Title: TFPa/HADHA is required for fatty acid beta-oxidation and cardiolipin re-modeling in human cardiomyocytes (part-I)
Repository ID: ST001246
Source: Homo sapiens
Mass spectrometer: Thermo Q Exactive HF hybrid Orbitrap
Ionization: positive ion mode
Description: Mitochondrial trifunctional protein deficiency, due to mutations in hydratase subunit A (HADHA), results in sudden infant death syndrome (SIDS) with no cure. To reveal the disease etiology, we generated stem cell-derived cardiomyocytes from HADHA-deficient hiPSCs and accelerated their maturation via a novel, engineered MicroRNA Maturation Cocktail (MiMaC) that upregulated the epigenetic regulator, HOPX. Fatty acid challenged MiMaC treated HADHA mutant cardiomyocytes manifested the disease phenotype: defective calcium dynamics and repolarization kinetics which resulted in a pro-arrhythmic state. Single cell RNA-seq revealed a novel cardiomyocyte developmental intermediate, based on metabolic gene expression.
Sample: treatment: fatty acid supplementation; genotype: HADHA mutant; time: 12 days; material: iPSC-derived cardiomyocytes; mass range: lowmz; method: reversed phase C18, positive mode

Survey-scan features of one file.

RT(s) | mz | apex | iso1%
668 | 304.2079 | 7.1e5 | -
668 | 603.5352 | 6.9e5 | 56
668 | 925.7623 | 5.9e5 | 85
668 | 232.9588 | 4.7e5 | -
668 | 986.9077 | 3.6e5 | -
668 | 226.7124 | 2.6e5 | -
668 | 1001.9287 | 2.3e6 | 36
668 | 577.5184 | 1.2e6 | 49
668 | 808.7746 | 1.2e6 | -
668 | 1014.9432 | 1.1e6 | 70
668 | 961.8976 | 8.7e5 | -
668 | 232.7077 | 6.5e5 | -
668 | 1058.9092 | 4.2e5 | -
669 | 938.8545 | 1.4e6 | -
669 | 885.7750 | 1.0e6 | 33
669 | 940.8606 | 5.6e5 | -
669 | 132.1383 | 1.1e6 | -
670 | 135.0838 | 5.8e5 | -
670 | 195.1574 | 3.1e5 | -
670 | 967.7460 | 2.5e5 | -
670 | 214.1014 | 8.3e5 | -
670 | 198.1769 | 2.7e5 | -
670 | 226.2165 | 2.2e5 | -
671 | 939.8558 | 1.1e6 | -
671 | 809.7789 | 5.6e5 | -
671 | 943.8084 | 3.7e5 | -
671 | 240.2686 | 3.3e5 | -
671 | 951.7739 | 3.2e5 | 80
671 | 279.1766 | 2.6e5 | -
671 | 839.7463 | 7.1e5 | 67
671 | 214.0705 | 3.3e5 | -
671 | 1016.9496 | 2.2e5 | -
671 | 936.8066 | 3.0e6 | -
671 | 865.7613 | 8.2e5 | 57
671 | 279.1523 | 7.4e5 | -
671 | 891.7779 | 7.2e5 | 58
671 | 917.7928 | 4.2e5 | 73
671 | 532.4396 | 3.2e5 | -
671 | 192.0735 | 2.3e5 | -
672 | 696.6659 | 5.3e5 | 44
672 | 214.1472 | 3.8e5 | -
672 | 419.3157 | 2.1e5 | -
673 | 987.8352 | 1.4e6 | 71
673 | 937.8090 | 8.9e5 | -
673 | 727.6364 | 8.2e5 | 48
673 | 964.8716 | 4.0e5 | 63
673 | 670.6496 | 3.7e5 | 57
673 | 338.3418 | 3.3e5 | -
673 | 210.0842 | 2.8e5 | -
673 | 350.2543 | 2.6e5 | -
673 | 1052.9575 | 6.3e5 | 60
673 | 750.5584 | 2.5e5 | -
674 | 214.1016 | 1.2e6 | -
674 | 219.0475 | 6.4e5 | -
674 | 214.0740 | 6.0e5 | -
674 | 135.0838 | 5.7e5 | -
675 | 881.8722 | 2.6e5 | -
675 | 589.5555 | 2.1e6 | 42
675 | 985.8910 | 7.9e5 | -
675 | 748.6965 | 6.7e5 | 66
675 | 819.7806 | 6.0e5 | 76
675 | 239.2117 | 2.8e5 | -
676 | 810.7910 | 3.1e6 | 55
676 | 841.7620 | 2.8e6 | 56
676 | 1026.9425 | 1.3e6 | 71
676 | 946.9169 | 6.7e5 | -
676 | 149.0164 | 2.7e5 | -
676 | 894.8837 | 2.3e5 | -
676 | 867.7777 | 3.0e6 | 65
676 | 537.5242 | 2.1e6 | 46
676 | 906.8851 | 1.3e6 | 79
676 | 920.9007 | 7.1e5 | 65
676 | 815.7464 | 7.1e5 | 60
676 | 1040.9579 | 7.0e5 | 76
676 | 845.7958 | 6.1e5 | 73
676 | 977.7930 | 2.7e5 | 78
676 | 1012.9252 | 2.6e5 | 90
677 | 888.8373 | 2.6e6 | 54
677 | 1008.8950 | 2.4e6 | 91
677 | 932.9014 | 1.4e6 | 74
677 | 892.8296 | 1.0e6 | 73
677 | 918.8476 | 5.7e5 | 71
677 | 880.8694 | 4.3e5 | -
677 | 1066.9727 | 2.4e5 | -
677 | 947.9196 | 4.5e5 | 26
677 | 170.0964 | 2.7e5 | -
677 | 130.1531 | 2.3e5 | -
678 | 866.8153 | 5.2e5 | -
678 | 912.8379 | 2.3e6 | 64
678 | 917.7933 | 9.4e5 | 61
678 | 1013.8510 | 5.9e5 | 70
678 | 279.1452 | 4.2e5 | -
678 | 989.8412 | 3.7e5 | -
678 | 1011.9063 | 2.6e5 | -
679 | 149.0299 | 2.7e5 | -
680 | 338.2326 | 5.8e5 | 28
680 | 774.7125 | 2.6e5 | -
680 | 325.2205 | 2.5e5 | -
680 | 163.1328 | 3.2e6 | -
681 | 212.0742 | 3.5e5 | -
681 | 214.1018 | 1.1e6 | -
681 | 226.9513 | 4.4e5 | -
681 | 130.1645 | 3.5e5 | -
681 | 214.0707 | 2.1e5 | -
682 | 130.1612 | 6.9e5 | -
682 | 943.8087 | 4.9e5 | 58
682 | 213.1910 | 2.5e5 | -
682 | 324.2168 | 1.2e6 | -
682 | 1034.9109 | 8.8e5 | 72
682 | 381.2830 | 7.8e5 | -
682 | 216.9227 | 5.3e5 | -
682 | 493.4080 | 5.1e5 | -
682 | 317.1148 | 4.6e5 | 16
682 | 1039.8660 | 3.4e5 | 77
682 | 436.3421 | 3.2e5 | 20
682 | 480.3957 | 2.3e5 | -
683 | 413.2662 | 2.5e6 | 27
683 | 352.2482 | 1.1e6 | 26
683 | 893.7932 | 1.0e6 | 61
683 | 435.3217 | 2.8e5 | -
683 | 218.9198 | 2.5e5 | -
683 | 750.5576 | 2.4e5 | 51
684 | 211.1935 | 7.2e5 | -
684 | 214.1053 | 4.5e5 | -
684 | 279.1735 | 3.7e5 | -
684 | 323.1965 | 5.0e5 | 15
684 | 124.0870 | 3.1e5 | -
684 | 579.2928 | 2.9e5 | -
685 | 919.8084 | 1.4e6 | 75
685 | 225.2092 | 6.0e5 | -
685 | 279.1771 | 3.7e5 | -
685 | 999.9492 | 2.2e5 | -
685 | 915.8571 | 2.2e6 | 37
685 | 984.9359 | 3.5e5 | -
685 | 1060.9261 | 2.4e5 | 81
686 | 236.0736 | 7.0e5 | 13
686 | 214.0740 | 4.3e5 | -
686 | 130.1613 | 6.3e5 | -
686 | 135.0838 | 6.0e5 | -
687 | 945.8229 | 4.0e5 | 71
687 | 928.7802 | 3.0e5 | -
687 | 953.7919 | 2.5e5 | 79
687 | 878.8158 | 2.2e5 | -
687 | 960.8862 | 3.2e6 | 28
687 | 940.8694 | 2.2e6 | 67
687 | 1002.9416 | 2.0e6 | 56
687 | 886.7911 | 1.6e6 | 30
687 | 990.9414 | 1.6e6 | 73
687 | 951.9139 | 1.4e6 | 36
687 | 963.8350 | 1.3e6 | -
687 | 964.9246 | 1.1e6 | -
687 | 1016.9578 | 1.0e6 | 67
687 | 1028.9575 | 7.8e5 | -
687 | 936.8831 | 5.5e5 | 48
687 | 962.9081 | 5.3e5 | -
687 | 1042.9732 | 4.6e5 | 59
687 | 988.9256 | 3.4e5 | -
687 | 233.2117 | 2.9e5 | -
687 | 948.8924 | 2.8e5 | -
688 | 970.7649 | 2.4e5 | -
688 | 135.0837 | 5.4e5 | -
688 | 213.2319 | 2.2e5 | -
689 | 935.8745 | 2.2e6 | -
689 | 950.9109 | 2.2e6 | -
689 | 965.9284 | 6.5e5 | 32
689 | 226.7078 | 5.9e5 | -
689 | 1029.9613 | 5.4e5 | 35
689 | 963.9121 | 4.7e5 | -
689 | 992.9495 | 4.2e5 | -
689 | 226.9585 | 3.5e5 | -
689 | 226.7150 | 3.4e5 | -
689 | 1018.9650 | 3.1e5 | -
689 | 220.2042 | 3.0e5 | -
689 | 233.4626 | 2.3e5 | -
689 | 226.9655 | 2.2e5 | -
689 | 1005.9508 | 2.2e5 | -
689 | 606.5540 | 2.2e5 | -
689 | 922.8770 | 2.1e5 | -
689 | 927.7765 | 4.3e5 | -
689 | 989.9290 | 2.3e5 | -
689 | 969.7631 | 2.2e5 | -
689 | 432.2380 | 2.5e5 | -
692 | 964.8362 | 9.4e5 | 39
692 | 279.1410 | 4.3e5 | -
692 | 464.3733 | 4.0e5 | -
692 | 413.2660 | 1.6e6 | 30
692 | 867.7771 | 9.1e5 | 55
692 | 130.1644 | 3.7e5 | -
692 | 842.7650 | 3.4e5 | 23
692 | 1068.9882 | 2.3e5 | -
692 | 893.7930 | 5.4e5 | 72
692 | 216.9226 | 4.6e5 | -
692 | 1015.8665 | 4.3e5 | 72
692 | 841.7620 | 3.9e5 | -
692 | 605.5497 | 3.9e5 | -
692 | 130.1647 | 3.0e5 | -
692 | 435.3216 | 2.5e5 | -
692 | 151.0274 | 2.3e5 | -
692 | 371.2406 | 2.3e5 | -
693 | 862.8221 | 3.2e6 | 65
